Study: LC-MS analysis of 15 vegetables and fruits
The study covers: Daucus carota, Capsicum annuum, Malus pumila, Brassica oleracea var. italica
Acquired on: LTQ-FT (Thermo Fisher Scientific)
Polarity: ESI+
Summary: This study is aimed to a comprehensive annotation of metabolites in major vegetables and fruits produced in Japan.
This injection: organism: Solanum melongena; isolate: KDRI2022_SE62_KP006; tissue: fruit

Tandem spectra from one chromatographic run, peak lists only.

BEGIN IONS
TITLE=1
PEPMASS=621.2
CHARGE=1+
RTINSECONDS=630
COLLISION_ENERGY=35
437.1 40
537.2 999
END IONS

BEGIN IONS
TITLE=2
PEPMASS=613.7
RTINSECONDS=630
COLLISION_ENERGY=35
467.1 999
468.2 358
499.3 177
524.2 430
529.4 238
537.3 314
538.5 131
539.7 357
540.5 134
552.1 345
567.2 282
568.2 710
577.3 127
596.2 138
END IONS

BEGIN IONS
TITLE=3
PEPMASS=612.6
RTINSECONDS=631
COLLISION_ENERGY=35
300.7 179
305.5 162
399.4 173
422.1 162
425.3 216
465.2 543
466.4 764
484.0 484
527.2 240
538.4 334
539.4 442
565.9 999
567.1 452
594.5 891
END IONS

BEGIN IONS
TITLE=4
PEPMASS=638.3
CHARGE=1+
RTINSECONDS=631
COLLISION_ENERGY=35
223.0 29
346.1 45
454.2 24
474.3 47
492.1 999
537.2 180
554.2 202
592.5 34
621.1 23
END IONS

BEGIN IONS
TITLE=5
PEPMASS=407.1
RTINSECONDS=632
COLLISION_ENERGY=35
223.0 999
END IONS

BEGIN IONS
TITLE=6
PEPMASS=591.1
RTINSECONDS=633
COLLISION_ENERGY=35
223.0 261
407.0 999
506.9 34
END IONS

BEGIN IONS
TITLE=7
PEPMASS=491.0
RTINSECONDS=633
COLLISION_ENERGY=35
223.0 31
306.9 22
407.0 999
END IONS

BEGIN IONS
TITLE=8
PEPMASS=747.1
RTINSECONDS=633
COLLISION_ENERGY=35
406.8 43
490.8 124
492.2 64
492.9 70
562.1 52
563.0 157
576.6 36
577.2 89
578.5 92
579.1 263
600.0 185
660.7 357
662.8 999
700.4 37
END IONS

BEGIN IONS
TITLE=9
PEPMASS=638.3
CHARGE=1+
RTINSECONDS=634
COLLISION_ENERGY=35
223.1 36
391.9 29
454.1 99
492.1 999
506.1 39
537.3 322
554.1 487
555.2 40
570.2 25
592.3 41
600.2 24
609.4 40
END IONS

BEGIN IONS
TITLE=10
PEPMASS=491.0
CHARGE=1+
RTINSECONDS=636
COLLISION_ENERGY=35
222.9 31
407.0 999
END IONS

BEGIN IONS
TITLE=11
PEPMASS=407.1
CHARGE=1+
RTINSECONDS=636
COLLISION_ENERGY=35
222.9 999
END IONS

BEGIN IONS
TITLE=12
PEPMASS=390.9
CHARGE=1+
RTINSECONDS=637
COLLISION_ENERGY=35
207.1 45
223.0 342
306.9 999
END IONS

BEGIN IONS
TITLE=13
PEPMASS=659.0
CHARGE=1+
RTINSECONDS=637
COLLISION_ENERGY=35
390.9 22
407.1 170
490.9 999
574.7 786
END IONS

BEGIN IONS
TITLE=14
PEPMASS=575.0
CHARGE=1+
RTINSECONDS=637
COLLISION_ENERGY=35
223.0 26
391.0 91
407.0 114
490.9 999
END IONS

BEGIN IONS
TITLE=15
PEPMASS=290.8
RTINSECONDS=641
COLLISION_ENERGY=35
122.9 23
206.8 999
END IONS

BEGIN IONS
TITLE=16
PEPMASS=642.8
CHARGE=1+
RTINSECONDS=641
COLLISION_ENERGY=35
306.8 23
390.7 188
474.7 176
558.6 999
END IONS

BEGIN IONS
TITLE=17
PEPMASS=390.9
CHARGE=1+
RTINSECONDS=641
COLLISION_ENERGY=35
207.0 21
222.9 308
306.8 999
END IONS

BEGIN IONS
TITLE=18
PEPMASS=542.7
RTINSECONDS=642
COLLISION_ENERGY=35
290.8 110
374.6 66
458.5 999
END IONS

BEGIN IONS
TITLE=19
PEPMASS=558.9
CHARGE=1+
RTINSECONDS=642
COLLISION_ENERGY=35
222.9 70
306.9 151
390.8 999
474.7 574
END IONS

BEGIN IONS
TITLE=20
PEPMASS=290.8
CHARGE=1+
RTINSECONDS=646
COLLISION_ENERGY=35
122.8 25
206.8 999
END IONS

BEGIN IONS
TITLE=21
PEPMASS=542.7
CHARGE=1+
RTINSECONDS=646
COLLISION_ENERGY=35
290.8 125
374.7 65
458.5 999
END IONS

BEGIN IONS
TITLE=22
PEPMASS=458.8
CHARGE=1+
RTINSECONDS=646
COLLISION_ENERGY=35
206.8 142
290.8 999
373.9 26
374.6 275
END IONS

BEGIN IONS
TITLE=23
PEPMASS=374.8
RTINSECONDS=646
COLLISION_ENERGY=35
207.0 39
223.1 108
290.7 999
END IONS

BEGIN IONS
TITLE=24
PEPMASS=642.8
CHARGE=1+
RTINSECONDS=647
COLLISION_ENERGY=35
390.8 188
474.7 152
558.6 999
END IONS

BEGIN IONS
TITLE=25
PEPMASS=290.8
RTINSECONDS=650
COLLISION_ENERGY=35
122.8 28
206.7 999
END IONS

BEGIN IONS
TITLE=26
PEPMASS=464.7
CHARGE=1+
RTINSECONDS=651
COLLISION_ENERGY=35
380.7 999
END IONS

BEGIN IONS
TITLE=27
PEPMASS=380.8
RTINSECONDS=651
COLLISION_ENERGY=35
212.8 28
296.7 999
END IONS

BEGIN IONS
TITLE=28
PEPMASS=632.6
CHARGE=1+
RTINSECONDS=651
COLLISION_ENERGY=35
380.8 75
464.6 326
548.4 999
END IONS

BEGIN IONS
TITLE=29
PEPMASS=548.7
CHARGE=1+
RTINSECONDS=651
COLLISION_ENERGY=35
380.7 227
464.5 999
END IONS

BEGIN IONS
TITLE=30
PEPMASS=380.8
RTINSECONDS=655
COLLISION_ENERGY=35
296.7 999
END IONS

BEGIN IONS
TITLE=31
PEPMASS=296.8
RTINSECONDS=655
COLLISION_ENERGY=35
212.8 999
END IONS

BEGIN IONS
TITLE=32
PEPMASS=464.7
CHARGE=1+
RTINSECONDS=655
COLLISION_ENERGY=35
380.8 999
END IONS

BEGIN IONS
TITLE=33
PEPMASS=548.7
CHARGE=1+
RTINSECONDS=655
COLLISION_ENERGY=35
380.7 215
464.6 999
END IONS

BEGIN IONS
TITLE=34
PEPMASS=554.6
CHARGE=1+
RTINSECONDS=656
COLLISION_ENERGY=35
470.6 999
512.6 44
END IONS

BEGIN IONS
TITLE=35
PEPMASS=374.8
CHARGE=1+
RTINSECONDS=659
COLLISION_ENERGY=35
206.8 25
223.1 22
290.7 999
356.9 102
END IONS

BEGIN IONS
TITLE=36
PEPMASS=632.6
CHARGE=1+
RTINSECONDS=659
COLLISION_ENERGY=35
380.8 75
464.6 310
548.4 999
END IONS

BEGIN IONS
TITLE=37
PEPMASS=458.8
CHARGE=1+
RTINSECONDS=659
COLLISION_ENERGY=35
206.8 135
290.6 999
374.7 384
END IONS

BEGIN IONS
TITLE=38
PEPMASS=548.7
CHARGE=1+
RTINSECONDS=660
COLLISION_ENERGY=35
380.6 231
464.6 999
END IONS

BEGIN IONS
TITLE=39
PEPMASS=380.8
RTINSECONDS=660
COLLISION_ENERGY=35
212.9 24
296.7 999
362.1 195
363.2 25
END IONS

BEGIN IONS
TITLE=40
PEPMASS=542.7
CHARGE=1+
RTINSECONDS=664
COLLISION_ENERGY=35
290.7 107
374.7 61
458.5 999
482.7 28
END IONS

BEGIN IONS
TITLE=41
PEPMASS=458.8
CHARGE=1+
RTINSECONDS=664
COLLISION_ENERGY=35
206.8 132
290.8 999
338.8 22
374.2 60
374.9 340
398.7 67
END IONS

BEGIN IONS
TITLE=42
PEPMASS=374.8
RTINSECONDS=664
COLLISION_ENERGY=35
290.7 999
314.9 65
356.8 55
END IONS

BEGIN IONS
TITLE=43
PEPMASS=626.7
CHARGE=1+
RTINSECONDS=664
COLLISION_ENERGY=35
458.6 147
520.5 45
542.4 999
END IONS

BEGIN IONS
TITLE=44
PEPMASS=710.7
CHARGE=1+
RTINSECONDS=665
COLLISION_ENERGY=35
458.5 58
539.8 60
541.9 131
542.7 342
604.4 64
623.7 140
625.7 999
626.6 248
650.4 21
664.3 22
END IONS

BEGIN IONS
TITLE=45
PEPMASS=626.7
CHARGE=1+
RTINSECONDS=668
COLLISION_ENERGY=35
458.5 151
520.5 59
542.4 999
END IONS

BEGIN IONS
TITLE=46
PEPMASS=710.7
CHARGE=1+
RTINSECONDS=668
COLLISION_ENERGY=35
290.7 45
458.6 201
542.5 999
544.6 34
604.5 118
623.8 31
625.7 235
626.5 381
650.6 34
END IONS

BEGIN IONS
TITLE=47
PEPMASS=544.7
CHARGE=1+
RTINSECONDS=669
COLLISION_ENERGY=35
290.7 74
292.6 88
374.6 27
376.8 65
458.6 209
459.9 185
460.6 999
484.7 30
END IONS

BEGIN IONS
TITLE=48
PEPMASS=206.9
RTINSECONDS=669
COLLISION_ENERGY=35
122.8 999
END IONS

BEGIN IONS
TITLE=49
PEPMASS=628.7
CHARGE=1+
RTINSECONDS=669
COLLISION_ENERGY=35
460.6 175
462.6 30
522.4 51
542.5 153
544.1 390
544.7 999
568.7 34
582.2 45
582.9 22
END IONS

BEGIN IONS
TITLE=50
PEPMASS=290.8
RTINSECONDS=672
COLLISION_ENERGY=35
122.8 24
206.7 999
END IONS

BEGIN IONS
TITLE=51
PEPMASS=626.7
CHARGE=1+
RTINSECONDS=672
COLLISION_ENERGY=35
458.6 117
520.4 89
521.1 20
539.8 75
542.0 416
542.7 999
566.7 60
END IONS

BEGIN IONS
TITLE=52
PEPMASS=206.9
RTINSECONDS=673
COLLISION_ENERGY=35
122.8 999
END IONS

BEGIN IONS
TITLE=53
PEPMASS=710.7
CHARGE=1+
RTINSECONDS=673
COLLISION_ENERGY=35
458.5 123
527.8 37
540.9 52
542.4 634
604.4 133
623.9 149
625.3 268
625.9 999
626.9 273
650.6 40
664.4 181
667.6 59
668.6 158
687.2 141
END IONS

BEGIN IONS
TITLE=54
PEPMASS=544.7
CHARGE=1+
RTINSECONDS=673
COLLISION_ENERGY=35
290.7 86
292.3 34
292.9 74
374.6 37
376.8 81
458.6 288
460.0 478
460.6 999
484.7 26
525.8 23
END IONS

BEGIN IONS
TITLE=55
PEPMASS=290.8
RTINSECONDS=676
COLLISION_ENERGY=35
122.9 24
206.8 999
END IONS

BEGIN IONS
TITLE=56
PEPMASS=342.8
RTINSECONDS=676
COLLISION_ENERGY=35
296.1 35
324.1 999
END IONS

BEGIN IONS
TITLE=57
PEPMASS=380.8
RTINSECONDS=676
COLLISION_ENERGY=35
212.8 144
296.7 999
334.8 403
362.1 75
END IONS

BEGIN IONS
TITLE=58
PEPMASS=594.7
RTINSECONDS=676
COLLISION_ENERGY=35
415.1 25
508.6 132
510.6 999
551.7 22
552.6 162
571.6 53
576.2 22
END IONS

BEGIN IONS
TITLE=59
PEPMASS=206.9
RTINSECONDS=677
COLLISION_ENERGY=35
122.7 999
END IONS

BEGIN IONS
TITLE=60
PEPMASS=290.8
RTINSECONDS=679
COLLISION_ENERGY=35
122.7 24
206.8 999
END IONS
